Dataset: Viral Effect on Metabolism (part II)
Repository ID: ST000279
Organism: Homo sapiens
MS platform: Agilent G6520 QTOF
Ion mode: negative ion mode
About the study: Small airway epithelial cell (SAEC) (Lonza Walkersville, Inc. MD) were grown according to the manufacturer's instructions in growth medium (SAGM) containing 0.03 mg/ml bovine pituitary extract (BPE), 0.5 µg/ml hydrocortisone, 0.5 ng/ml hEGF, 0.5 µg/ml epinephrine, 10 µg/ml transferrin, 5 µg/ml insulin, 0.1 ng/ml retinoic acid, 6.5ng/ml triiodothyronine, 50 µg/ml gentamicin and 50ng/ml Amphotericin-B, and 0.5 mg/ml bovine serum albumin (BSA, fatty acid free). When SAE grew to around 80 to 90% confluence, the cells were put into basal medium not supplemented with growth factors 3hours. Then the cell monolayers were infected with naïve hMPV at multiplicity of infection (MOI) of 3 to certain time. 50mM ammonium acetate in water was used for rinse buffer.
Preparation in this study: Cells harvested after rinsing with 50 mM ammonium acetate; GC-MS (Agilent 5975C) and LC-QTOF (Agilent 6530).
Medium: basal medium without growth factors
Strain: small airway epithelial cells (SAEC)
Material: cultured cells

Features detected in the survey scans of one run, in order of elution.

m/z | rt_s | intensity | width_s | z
272.088 | 201 | 1.5e3 | 12 | -
473.282 | 201 | 1.4e3 | 54 | -
323.208 | 201 | 1.4e3 | 21 | -
208.936 | 201 | 1.2e3 | 59 | -
444.973 | 202 | 2.2e3 | 195 | -
327.017 | 202 | 2.0e3 | 28 | -
322.214 | 202 | 1.6e3 | 7 | -
255.072 | 202 | 1.3e3 | 10 | -
223.024 | 202 | 1.2e3 | 20 | -
267.031 | 203 | 1.7e3 | 38 | -
365.256 | 203 | 1.6e3 | 15 | -
397.228 | 203 | 1.6e3 | 9 | -
195.050 | 203 | 1.5e3 | 9 | -
391.237 | 203 | 1.4e3 | 89 | -
261.126 | 204 | 1.6e3 | 47 | -
474.268 | 204 | 1.3e3 | 20 | -
418.249 | 205 | 1.5e3 | 74 | -
269.047 | 205 | 1.4e3 | 7 | -
234.049 | 206 | 1.9e3 | 79 | -
369.107 | 206 | 1.5e3 | 12 | -
462.279 | 206 | 1.3e3 | 26 | -
301.073 | 206 | 1.2e3 | 34 | -
178.044 | 209 | 1.2e3 | 6 | -
304.168 | 210 | 1.4e3 | 14 | -
449.281 | 212 | 1.4e3 | 24 | -
409.196 | 212 | 1.3e3 | 17 | -
448.266 | 213 | 2.0e3 | 8 | -
279.151 | 213 | 1.7e3 | 7 | -
366.108 | 213 | 1.4e3 | 14 | -
272.088 | 213 | 1.2e3 | 15 | -
286.048 | 214 | 2.6e3 | 516 | -
339.197 | 214 | 2.4e3 | 40 | -
287.046 | 214 | 1.6e3 | 17 | -
377.191 | 214 | 1.4e3 | 26 | -
383.122 | 215 | 2.3e3 | 82 | 1
372.113 | 215 | 1.6e3 | 19 | -
365.254 | 215 | 1.5e3 | 10 | -
347.013 | 215 | 1.5e3 | 18 | -
178.047 | 215 | 1.4e3 | 16 | -
653.301 | 215 | 1.3e3 | 15 | -
780.028 | 216 | 1.3e3 | 216 | -
439.113 | 216 | 1.3e3 | 28 | -
269.043 | 217 | 1.6e3 | 22 | -
504.237 | 217 | 1.4e3 | 19 | -
183.006 | 217 | 1.4e3 | 10 | -
250.145 | 218 | 2.4e3 | 9 | -
269.246 | 218 | 2.4e3 | 100 | -
326.185 | 218 | 1.5e3 | 10 | -
344.995 | 219 | 2.0e3 | 22 | -
268.150 | 219 | 1.5e3 | 38 | -
555.202 | 219 | 1.2e3 | 12 | -
367.357 | 221 | 1.6e3 | 23 | -
316.064 | 221 | 1.3e3 | 38 | -
265.030 | 222 | 1.6e3 | 8 | -
210.918 | 222 | 1.6e3 | 11 | -
463.282 | 222 | 1.2e3 | 8 | -
135.971 | 223 | 1.7e3 | 98 | -
461.289 | 223 | 1.6e3 | 37 | -
138.021 | 223 | 1.2e3 | 24 | -
327.018 | 224 | 1.8e3 | 17 | -
258.923 | 224 | 1.3e3 | 4 | -
263.102 | 225 | 2.3e3 | 59 | -
265.033 | 225 | 1.4e3 | 6 | -
269.242 | 226 | 1.8e3 | 8 | -
289.119 | 226 | 1.7e3 | 25 | -
254.023 | 226 | 1.6e3 | 87 | -
347.086 | 226 | 1.3e3 | 61 | -
339.326 | 227 | 1.4e3 | 15 | -
449.288 | 227 | 1.2e3 | 9 | 1
341.106 | 228 | 1.6e3 | 98 | -
307.161 | 229 | 2.0e3 | 44 | -
352.093 | 229 | 1.5e3 | 31 | -
273.017 | 229 | 1.4e3 | 24 | -
407.277 | 230 | 1.6e3 | 56 | -
210.917 | 230 | 1.4e3 | 9 | -
156.953 | 230 | 1.3e3 | 13 | -
781.470 | 230 | 1.2e3 | 109 | -
295.179 | 231 | 2.2e3 | 12 | -
341.025 | 231 | 1.7e3 | 10 | -
423.105 | 231 | 1.3e3 | 7 | -
250.035 | 233 | 1.4e3 | 9 | -
480.972 | 233 | 1.3e3 | 52 | -
269.046 | 234 | 1.9e3 | 27 | -
369.102 | 234 | 1.8e3 | 44 | -
474.279 | 234 | 1.2e3 | 25 | -
248.051 | 235 | 2.6e3 | 74 | -
301.071 | 235 | 1.4e3 | 13 | -
210.921 | 235 | 1.3e3 | 7 | -
462.282 | 235 | 1.3e3 | 13 | -
391.086 | 236 | 1.3e3 | 53 | -
322.212 | 236 | 1.2e3 | 32 | -
279.132 | 237 | 1.6e3 | 29 | -
459.306 | 237 | 1.4e3 | 15 | -
257.047 | 238 | 2.6e3 | 80 | -
473.280 | 238 | 1.5e3 | 50 | -
137.030 | 238 | 1.4e3 | 110 | -
244.986 | 239 | 1.5e3 | 12 | -
366.108 | 239 | 1.3e3 | 9 | -
489.291 | 239 | 1.2e3 | 17 | -
254.022 | 240 | 1.5e3 | 11 | -
504.241 | 240 | 1.3e3 | 20 | -
272.086 | 241 | 1.5e3 | 27 | -
352.090 | 241 | 1.3e3 | 12 | -
195.045 | 242 | 1.6e3 | 10 | -
463.286 | 242 | 1.3e3 | 5 | 1
443.092 | 245 | 1.4e3 | 9 | -
327.016 | 246 | 2.0e3 | 48 | -
344.996 | 246 | 1.9e3 | 19 | -
462.275 | 246 | 1.3e3 | 7 | -
195.048 | 247 | 2.0e3 | 33 | -
322.168 | 247 | 1.9e3 | 5 | -
192.904 | 247 | 1.2e3 | 149 | -
475.296 | 249 | 1.4e3 | 28 | -
446.271 | 250 | 1.3e3 | 24 | -
301.070 | 250 | 1.2e3 | 14 | -
315.251 | 251 | 1.9e3 | 20 | -
267.092 | 251 | 1.2e3 | 7 | -
365.259 | 252 | 2.2e3 | 34 | -
210.918 | 252 | 1.4e3 | 18 | -
171.103 | 253 | 2.4e3 | 134 | -
443.087 | 253 | 1.5e3 | 114 | -
273.020 | 253 | 1.3e3 | 26 | -
509.351 | 254 | 2.4e3 | 8 | -
477.316 | 254 | 1.5e3 | 10 | -
307.017 | 255 | 2.1e3 | 68 | -
194.986 | 255 | 2.1e3 | 152 | -
495.326 | 255 | 1.8e3 | 11 | -
341.027 | 256 | 2.2e3 | 118 | -
187.100 | 256 | 1.4e3 | 13 | -
352.853 | 256 | 1.3e3 | 6 | -
174.958 | 257 | 2.2e3 | 58 | -
272.087 | 257 | 1.5e3 | 44 | -
504.236 | 257 | 1.4e3 | 17 | -
313.234 | 258 | 1.2e3 | 11 | -
255.029 | 259 | 2.6e3 | 30 | -
347.089 | 260 | 1.2e3 | 34 | -
156.950 | 261 | 1.4e3 | 28 | -
473.281 | 261 | 1.3e3 | 20 | -
254.076 | 262 | 2.0e3 | 75 | -
459.303 | 262 | 1.4e3 | 12 | -
275.053 | 262 | 1.3e3 | 17 | -
301.074 | 262 | 1.3e3 | 37 | -
295.178 | 263 | 2.1e3 | 51 | -
289.118 | 263 | 1.7e3 | 38 | -
244.991 | 263 | 1.2e3 | 15 | -
372.112 | 264 | 1.6e3 | 43 | -
366.107 | 264 | 1.5e3 | 26 | -
354.854 | 264 | 1.4e3 | 100 | -
183.008 | 266 | 1.8e3 | 187 | -
407.274 | 266 | 1.3e3 | 14 | -
254.022 | 268 | 1.6e3 | 46 | -
261.126 | 268 | 1.6e3 | 69 | -
423.102 | 268 | 1.2e3 | 17 | -
352.092 | 269 | 1.5e3 | 26 | -
459.295 | 269 | 1.2e3 | 8 | -
315.253 | 270 | 2.1e3 | 47 | -
341.028 | 270 | 1.8e3 | 29 | -
287.045 | 270 | 1.5e3 | 35 | -
372.114 | 270 | 1.5e3 | 18 | -
275.220 | 270 | 1.4e3 | 11 | -
285.263 | 271 | 1.7e3 | 5 | -
344.998 | 271 | 1.7e3 | 16 | -
481.317 | 272 | 1.9e3 | 16 | -
195.047 | 272 | 1.7e3 | 27 | -
369.103 | 273 | 1.7e3 | 40 | -
449.285 | 273 | 1.6e3 | 35 | 1
467.303 | 273 | 1.6e3 | 14 | -
210.918 | 273 | 1.4e3 | 24 | -
473.289 | 273 | 1.3e3 | 6 | -
207.014 | 274 | 1.8e3 | 16 | -
377.187 | 274 | 1.6e3 | 48 | -
157.032 | 274 | 1.4e3 | 165 | -
467.297 | 275 | 1.5e3 | 15 | -
352.086 | 275 | 1.4e3 | 8 | -
301.218 | 276 | 2.6e3 | 24 | -
337.234 | 276 | 2.5e3 | 432 | 1
273.020 | 276 | 1.3e3 | 13 | -
297.243 | 277 | 2.0e3 | 27 | -
263.100 | 277 | 1.9e3 | 32 | -
265.030 | 277 | 1.8e3 | 80 | -
178.985 | 277 | 1.5e3 | 32 | -
391.238 | 277 | 1.3e3 | 13 | -
361.186 | 277 | 1.3e3 | 8 | -
446.271 | 278 | 1.2e3 | 11 | -
269.044 | 279 | 1.7e3 | 126 | -
244.984 | 279 | 1.3e3 | 12 | -
307.015 | 280 | 2.0e3 | 12 | -
285.259 | 280 | 1.6e3 | 19 | -
462.280 | 280 | 1.3e3 | 29 | -
267.032 | 280 | 1.3e3 | 26 | -
352.856 | 282 | 1.4e3 | 31 | -
475.290 | 282 | 1.3e3 | 11 | -
145.035 | 283 | 1.3e3 | 11 | -
156.952 | 285 | 1.4e3 | 20 | -
344.994 | 286 | 1.6e3 | 19 | -
372.117 | 287 | 1.6e3 | 5 | -
339.196 | 287 | 1.5e3 | 18 | -
287.045 | 287 | 1.4e3 | 7 | -
423.097 | 287 | 1.2e3 | 10 | -
415.160 | 289 | 1.2e3 | 6 | -
261.123 | 290 | 1.5e3 | 13 | -
377.188 | 290 | 1.4e3 | 7 | -
244.987 | 290 | 1.3e3 | 22 | -
307.162 | 290 | 1.3e3 | 19 | -
391.230 | 290 | 1.3e3 | 22 | -
258.922 | 291 | 1.6e3 | 70 | -
289.120 | 291 | 1.5e3 | 17 | -
608.380 | 291 | 1.3e3 | 55 | -
307.020 | 292 | 2.1e3 | 17 | -
365.253 | 292 | 1.4e3 | 8 | -
277.055 | 293 | 1.5e3 | 49 | -
145.034 | 293 | 1.5e3 | 64 | -
347.092 | 293 | 1.3e3 | 10 | -
446.272 | 293 | 1.3e3 | 46 | -
210.074 | 293 | 1.2e3 | 43 | -
269.235 | 296 | 2.0e3 | 9 | -
461.290 | 296 | 1.8e3 | 115 | -
383.126 | 296 | 1.5e3 | 10 | -
409.198 | 296 | 1.3e3 | 13 | -
397.137 | 297 | 2.5e3 | 66 | 1
174.957 | 297 | 2.1e3 | 18 | -
315.249 | 298 | 1.7e3 | 20 | -
352.091 | 298 | 1.5e3 | 19 | -
144.993 | 298 | 1.3e3 | 25 | -
196.998 | 299 | 2.1e3 | 78 | -
295.178 | 299 | 1.9e3 | 13 | -
304.170 | 299 | 1.4e3 | 119 | -
391.088 | 299 | 1.4e3 | 13 | -
391.241 | 299 | 1.2e3 | 6 | -
307.015 | 300 | 2.1e3 | 13 | -
318.148 | 302 | 2.3e3 | 537 | -
339.193 | 302 | 1.4e3 | 7 | -
474.272 | 302 | 1.3e3 | 16 | -
415.155 | 302 | 1.2e3 | 37 | -
388.134 | 303 | 1.9e3 | 81 | -
352.092 | 304 | 1.7e3 | 11 | -
195.045 | 304 | 1.6e3 | 13 | -
213.186 | 305 | 2.2e3 | 23 | -
269.243 | 305 | 2.2e3 | 13 | -
156.950 | 305 | 1.5e3 | 26 | -
165.024 | 305 | 1.5e3 | 36 | -
263.106 | 306 | 1.8e3 | 8 | -
254.023 | 306 | 1.6e3 | 32 | -
171.103 | 307 | 1.8e3 | 51 | -
287.048 | 308 | 1.6e3 | 11 | -
369.098 | 308 | 1.5e3 | 12 | -
459.312 | 308 | 1.4e3 | 12 | -
504.234 | 308 | 1.4e3 | 29 | -
347.088 | 309 | 1.5e3 | 16 | -
391.236 | 309 | 1.5e3 | 35 | -
423.099 | 309 | 1.3e3 | 23 | -
334.145 | 310 | 2.3e3 | 222 | -
383.122 | 310 | 1.9e3 | 71 | -
475.296 | 310 | 1.5e3 | 79 | -
277.056 | 310 | 1.3e3 | 11 | -
258.921 | 310 | 1.3e3 | 54 | -
276.049 | 311 | 2.0e3 | 80 | -
430.974 | 311 | 1.9e3 | 162 | -
418.249 | 311 | 1.6e3 | 53 | -
361.190 | 311 | 1.6e3 | 120 | -
473.283 | 311 | 1.6e3 | 37 | -
257.177 | 311 | 1.5e3 | 14 | -
474.270 | 311 | 1.3e3 | 18 | -
339.198 | 312 | 1.6e3 | 6 | -
117.000 | 312 | 1.5e3 | 189 | -
449.273 | 312 | 1.2e3 | 6 | -
316.064 | 313 | 1.7e3 | 20 | -
377.188 | 313 | 1.6e3 | 49 | -
434.278 | 313 | 1.5e3 | 15 | -
195.048 | 314 | 1.8e3 | 28 | -
112.987 | 315 | 1.7e3 | 11 | -
366.053 | 315 | 1.3e3 | 142 | -
473.276 | 315 | 1.2e3 | 7 | -
277.052 | 316 | 1.7e3 | 24 | -
297.152 | 316 | 1.7e3 | 18 | -
295.175 | 317 | 2.2e3 | 10 | -
327.017 | 317 | 2.1e3 | 43 | -
178.046 | 317 | 1.4e3 | 78 | -
449.280 | 317 | 1.3e3 | 27 | -
178.984 | 317 | 1.2e3 | 34 | -
315.252 | 319 | 1.5e3 | 20 | -
487.282 | 319 | 1.2e3 | 28 | -
353.139 | 320 | 1.2e3 | 7 | -
480.971 | 321 | 1.4e3 | 132 | -
322.212 | 321 | 1.3e3 | 105 | -
268.151 | 321 | 1.2e3 | 23 | -
441.117 | 321 | 1.2e3 | 55 | -
463.283 | 321 | 1.2e3 | 29 | -
289.121 | 322 | 1.5e3 | 7 | -
248.051 | 323 | 2.5e3 | 28 | -
269.243 | 323 | 2.1e3 | 25 | -
339.193 | 323 | 2.0e3 | 12 | -
137.027 | 323 | 1.9e3 | 13 | -
272.086 | 323 | 1.7e3 | 60 | -
285.258 | 323 | 1.6e3 | 25 | -
265.028 | 323 | 1.5e3 | 12 | -
282.252 | 323 | 1.4e3 | 37 | -
984.996 | 323 | 1.4e3 | 58 | -
287.044 | 323 | 1.4e3 | 14 | -
941.002 | 323 | 1.3e3 | 17 | -
564.339 | 323 | 1.2e3 | 68 | -
265.032 | 324 | 1.5e3 | 30 | -
297.243 | 324 | 1.3e3 | 39 | -
307.163 | 324 | 1.2e3 | 16 | -
271.224 | 325 | 1.4e3 | 15 | -
297.171 | 326 | 1.4e3 | 6 | -
339.199 | 327 | 1.6e3 | 8 | -
361.187 | 328 | 1.5e3 | 11 | -
156.953 | 328 | 1.4e3 | 5 | -
255.067 | 328 | 1.3e3 | 6 | -
250.040 | 329 | 1.4e3 | 12 | -
271.227 | 329 | 1.4e3 | 18 | -
443.090 | 329 | 1.3e3 | 14 | -
235.181 | 330 | 2.4e3 | 214 | -
176.985 | 330 | 1.9e3 | 14 | -
119.976 | 330 | 1.5e3 | 20 | -
207.013 | 330 | 1.5e3 | 12 | -
369.105 | 330 | 1.5e3 | 16 | -
327.016 | 331 | 1.9e3 | 53 | -
473.283 | 331 | 1.6e3 | 84 | -
419.237 | 331 | 1.3e3 | 8 | -
248.055 | 333 | 2.6e3 | 8 | -
178.987 | 333 | 1.5e3 | 19 | -
287.222 | 333 | 1.3e3 | 56 | -
279.129 | 334 | 1.3e3 | 14 | -
407.277 | 335 | 1.8e3 | 83 | -
244.990 | 335 | 1.5e3 | 11 | -
434.269 | 336 | 1.2e3 | 6 | -
285.258 | 337 | 1.6e3 | 17 | -
443.084 | 337 | 1.4e3 | 10 | -
462.279 | 338 | 1.4e3 | 8 | -
427.117 | 338 | 1.2e3 | 17 | -
196.997 | 340 | 2.5e3 | 43 | -
313.179 | 340 | 2.0e3 | 14 | -
287.045 | 340 | 1.5e3 | 11 | -
347.084 | 340 | 1.4e3 | 11 | -
269.246 | 341 | 2.4e3 | 43 | -
394.975 | 342 | 2.3e3 | 342 | -
156.950 | 342 | 1.4e3 | 17 | -
446.275 | 343 | 1.4e3 | 16 | -
145.032 | 344 | 1.6e3 | 10 | -
263.103 | 345 | 2.2e3 | 74 | -
337.231 | 345 | 1.6e3 | 10 | -
244.987 | 345 | 1.5e3 | 43 | -
316.068 | 345 | 1.4e3 | 18 | -
261.126 | 346 | 1.8e3 | 125 | -
275.219 | 346 | 1.5e3 | 102 | -
341.028 | 347 | 1.9e3 | 52 | -
207.014 | 347 | 1.7e3 | 10 | -
301.073 | 348 | 1.3e3 | 24 | -
174.958 | 350 | 2.5e3 | 161 | -
276.050 | 350 | 1.8e3 | 46 | -
254.075 | 351 | 1.7e3 | 37 | -
178.046 | 351 | 1.4e3 | 78 | -
297.032 | 351 | 1.2e3 | 8 | -
347.090 | 351 | 1.2e3 | 17 | -
255.073 | 352 | 1.4e3 | 12 | -
244.991 | 352 | 1.3e3 | 8 | -
271.228 | 352 | 1.2e3 | 22 | -
448.262 | 353 | 2.4e3 | 204 | -
196.995 | 353 | 2.0e3 | 9 | -
608.381 | 353 | 1.5e3 | 52 | -
315.252 | 354 | 2.6e3 | 43 | -
234.049 | 354 | 2.1e3 | 293 | -
212.072 | 354 | 1.4e3 | 76 | -
208.935 | 354 | 1.3e3 | 106 | -
455.124 | 354 | 1.2e3 | 44 | -
145.033 | 354 | 1.2e3 | 8 | -
457.103 | 354 | 1.2e3 | 25 | -
244.987 | 355 | 1.5e3 | 18 | -
232.924 | 356 | 2.4e3 | 124 | -
295.182 | 356 | 1.8e3 | 10 | -
138.021 | 356 | 1.5e3 | 17 | -
352.859 | 356 | 1.5e3 | 15 | -
423.099 | 356 | 1.4e3 | 55 | -
434.281 | 356 | 1.2e3 | 6 | -
134.974 | 357 | 1.5e3 | 65 | -
489.292 | 357 | 1.2e3 | 21 | -
263.103 | 358 | 2.2e3 | 16 | -
289.118 | 358 | 1.6e3 | 45 | -
157.032 | 358 | 1.5e3 | 29 | -
377.187 | 358 | 1.4e3 | 18 | -
263.100 | 359 | 2.2e3 | 50 | -
347.013 | 360 | 1.7e3 | 77 | -
268.153 | 360 | 1.6e3 | 29 | -
272.089 | 360 | 1.5e3 | 11 | -
297.153 | 361 | 1.8e3 | 43 | -
222.033 | 361 | 1.4e3 | 20 | -
391.088 | 361 | 1.3e3 | 34 | -
427.118 | 361 | 1.3e3 | 10 | -
307.018 | 362 | 2.1e3 | 63 | -
344.998 | 362 | 1.9e3 | 54 | -
145.034 | 362 | 1.5e3 | 107 | -
233.153 | 362 | 1.2e3 | 21 | -
489.293 | 362 | 1.2e3 | 6 | -
207.014 | 364 | 2.1e3 | 21 | -
285.261 | 364 | 1.6e3 | 19 | -
377.191 | 364 | 1.5e3 | 6 | -
258.922 | 364 | 1.5e3 | 49 | -
608.379 | 364 | 1.4e3 | 19 | -
